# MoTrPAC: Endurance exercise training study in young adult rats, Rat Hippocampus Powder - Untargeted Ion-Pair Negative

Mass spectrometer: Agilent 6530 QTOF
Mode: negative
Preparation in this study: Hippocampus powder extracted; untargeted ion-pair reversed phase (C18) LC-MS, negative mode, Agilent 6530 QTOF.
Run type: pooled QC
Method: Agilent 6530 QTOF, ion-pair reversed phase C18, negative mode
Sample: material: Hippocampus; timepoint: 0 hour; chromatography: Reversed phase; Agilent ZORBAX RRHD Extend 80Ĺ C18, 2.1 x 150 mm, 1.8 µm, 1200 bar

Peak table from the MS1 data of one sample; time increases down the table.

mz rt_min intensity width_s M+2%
595.292 17.05 2.4e3 5 -
738.558 17.05 2.2e3 5 -
983.914 17.05 2.1e3 5 -
889.609 17.05 2.1e3 4 -
570.320 17.05 2.0e3 6 -
799.572 17.05 1.9e3 5 -
359.332 17.05 1.8e3 5 -
444.274 17.05 1.8e3 5 -
824.691 17.05 1.6e3 5 -
746.691 17.05 1.5e3 5 -
889.851 17.05 1.3e3 5 -
1166.816 17.05 1.2e3 5 -
747.691 17.05 1.2e3 5 -
555.273 17.05 1.1e3 4 -
806.703 17.06 5.1e3 5 -
883.708 17.06 4.6e3 5 -
788.693 17.06 3.4e3 5 -
427.320 17.06 3.3e3 8 -
669.696 17.06 3.3e3 5 -
805.714 17.06 3.3e3 5 -
1029.977 17.06 3.1e3 5 -
1104.578 17.06 2.4e3 5 -
592.318 17.06 2.2e3 5 -
870.654 17.06 2.1e3 5 -
652.660 17.06 1.9e3 5 -
959.855 17.06 1.8e3 5 -
1082.578 17.06 1.3e3 5 -
447.080 17.06 1.3e3 5 -
896.719 17.06 1.2e3 5 -
513.230 17.11 4.1e3 5 35
818.581 17.11 3.6e3 25 -
574.240 17.11 2.7e3 5 -
441.254 17.11 2.6e3 4 -
508.282 17.11 2.0e3 5 -
575.238 17.11 1.7e3 7 -
996.742 17.11 1.5e3 24 -
1029.875 17.13 2.5e3 6 -
593.552 17.13 2.5e3 6 -
533.226 17.13 2.0e3 6 -
675.541 17.13 1.8e3 6 -
